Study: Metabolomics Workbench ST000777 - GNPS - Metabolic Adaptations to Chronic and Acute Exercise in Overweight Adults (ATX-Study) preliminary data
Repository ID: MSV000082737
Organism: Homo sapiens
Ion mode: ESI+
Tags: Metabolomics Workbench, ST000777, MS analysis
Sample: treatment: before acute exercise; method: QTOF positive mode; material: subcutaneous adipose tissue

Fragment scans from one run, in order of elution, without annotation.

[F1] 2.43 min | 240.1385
240.1379 : 999, 223.1179 : 153, 223.0952 : 76, 195.1220 : 448, 177.1052 : 68, 133.0902 : 59
127.0861 : 183, 89.0621 : 16, 85.0444 : 165, 73.0292 : 160

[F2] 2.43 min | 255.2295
213.1351 : 927, 195.0734 : 444, 110.0248 : 999, 59.0645 : 244

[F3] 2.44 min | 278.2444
278.2431 : 331, 261.1662 : 76, 218.0810 : 255, 158.0130 : 999, 100.1165 : 31, 98.9761 : 374

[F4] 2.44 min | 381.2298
381.2254 : 189, 321.2071 : 999, 260.9735 : 71, 172.9427 : 116

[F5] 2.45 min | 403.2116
403.2083 : 999, 280.9223 : 86, 88.1116 : 48

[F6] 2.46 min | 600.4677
600.4589 : 999, 558.1656 : 113, 480.1556 : 21, 452.1972 : 41, 415.2524 : 538, 371.2388 : 37
362.0583 : 36, 133.0951 : 33, 133.0842 : 22

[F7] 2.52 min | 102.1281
102.1294 : 999, 74.0991 : 8, 60.0843 : 259, 60.0476 : 335, 58.0679 : 21

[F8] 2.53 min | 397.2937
338.9723 : 999, 336.9588 : 498, 276.9405 : 301, 216.9471 : 533, 59.0752 : 70

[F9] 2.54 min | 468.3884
451.3461 : 120, 283.1767 : 999, 133.0875 : 629, 88.1160 : 53

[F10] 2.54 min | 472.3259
472.3233 : 999, 427.3131 : 46, 315.1853 : 216, 165.0907 : 71, 121.0609 : 24

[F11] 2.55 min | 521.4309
521.4250 : 999, 461.2379 : 364, 461.1641 : 606, 88.1113 : 53, 59.0605 : 43

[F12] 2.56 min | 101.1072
101.1093 : 999, 84.0884 : 206, 59.0730 : 44, 59.0628 : 196, 59.0521 : 44, 56.0613 : 192
55.0552 : 37

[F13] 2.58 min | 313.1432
313.1404 : 456, 268.1519 : 264, 240.1444 : 60, 205.0932 : 55, 205.0824 : 221, 184.1048 : 114
183.1027 : 113, 176.9464 : 51, 149.0233 : 999, 91.0568 : 719

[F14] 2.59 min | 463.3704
445.3634 : 348, 430.0948 : 155, 427.3589 : 999, 409.3570 : 72, 403.2076 : 430, 342.0002 : 196
282.9935 : 79, 165.0905 : 434, 149.0987 : 182, 88.1142 : 118

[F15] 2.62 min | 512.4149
512.4113 : 999, 495.3987 : 60, 392.2168 : 35, 351.1257 : 34, 327.2044 : 340, 221.1379 : 27
177.1092 : 67, 133.0887 : 24, 89.0602 : 61, 88.1108 : 55

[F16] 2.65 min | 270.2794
270.2797 : 999, 253.1692 : 129, 253.1516 : 29, 171.1102 : 24, 143.1200 : 65, 142.0851 : 22
127.0842 : 20, 84.0799 : 50, 57.0729 : 150

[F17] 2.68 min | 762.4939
762.4941 : 999, 615.2037 : 84, 615.1757 : 204, 184.0684 : 81, 88.1100 : 64

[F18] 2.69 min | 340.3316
340.3291 : 999, 323.2938 : 127, 284.1664 : 119, 219.0824 : 105, 213.1256 : 207, 211.0939 : 612
102.1265 : 131, 73.0307 : 182, 59.0644 : 480, 57.0726 : 192

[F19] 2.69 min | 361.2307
361.2318 : 999, 316.9415 : 102, 315.1061 : 25, 301.0702 : 25, 262.9836 : 46, 240.9894 : 457
180.9832 : 39, 164.0782 : 46, 163.0786 : 91, 105.0363 : 59

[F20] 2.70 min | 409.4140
409.4123 : 999, 392.3510 : 319, 392.3358 : 82, 392.2892 : 235, 221.1314 : 35, 150.0273 : 29
149.0233 : 174, 89.0553 : 34, 58.0691 : 18

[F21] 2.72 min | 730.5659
730.5648 : 999, 713.5807 : 52, 713.5147 : 26

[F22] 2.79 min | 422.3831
405.3550 : 999, 339.1924 : 181, 321.2151 : 88, 319.2873 : 758, 301.9992 : 43, 151.0960 : 121
133.0897 : 142, 100.1170 : 221, 89.0583 : 293, 88.1139 : 230

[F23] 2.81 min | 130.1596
130.1610 : 999, 88.1156 : 242, 86.0962 : 19

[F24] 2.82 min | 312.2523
295.1906 : 677, 267.1477 : 358, 254.2760 : 70, 239.1500 : 949, 183.1002 : 999, 133.0846 : 101
127.0861 : 49, 121.0680 : 372, 73.0352 : 37, 73.0292 : 262

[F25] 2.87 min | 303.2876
303.2842 : 421, 243.0246 : 377, 233.1335 : 369, 231.0867 : 644, 199.0221 : 996, 182.9749 : 491
181.0080 : 570, 180.9783 : 543, 139.0051 : 500, 138.9681 : 999

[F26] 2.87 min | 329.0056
329.0066 : 899, 312.1737 : 251, 253.0076 : 212, 252.9963 : 141, 251.0025 : 191, 176.9869 : 24
174.9891 : 223, 98.9834 : 999, 80.9763 : 48

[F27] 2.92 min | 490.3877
490.3822 : 999, 407.2296 : 84, 391.2961 : 82, 310.1786 : 98, 100.1132 : 236

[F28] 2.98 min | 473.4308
429.2560 : 126, 428.3259 : 95, 428.3008 : 189, 413.2630 : 999, 316.1867 : 542, 315.1750 : 304
278.2248 : 127, 209.0808 : 88, 133.0910 : 158, 88.1124 : 443

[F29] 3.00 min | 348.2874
348.2878 : 999, 331.0006 : 702, 254.9993 : 81, 253.0001 : 125, 177.0021 : 60, 176.9886 : 119
174.9953 : 30, 174.9841 : 30, 113.0633 : 60, 98.9853 : 230

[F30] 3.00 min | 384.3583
324.2315 : 665, 323.2253 : 228, 255.1258 : 999, 227.1276 : 856, 165.0898 : 200, 121.0676 : 207
102.1279 : 173, 73.0305 : 267, 59.0639 : 240, 57.0734 : 145
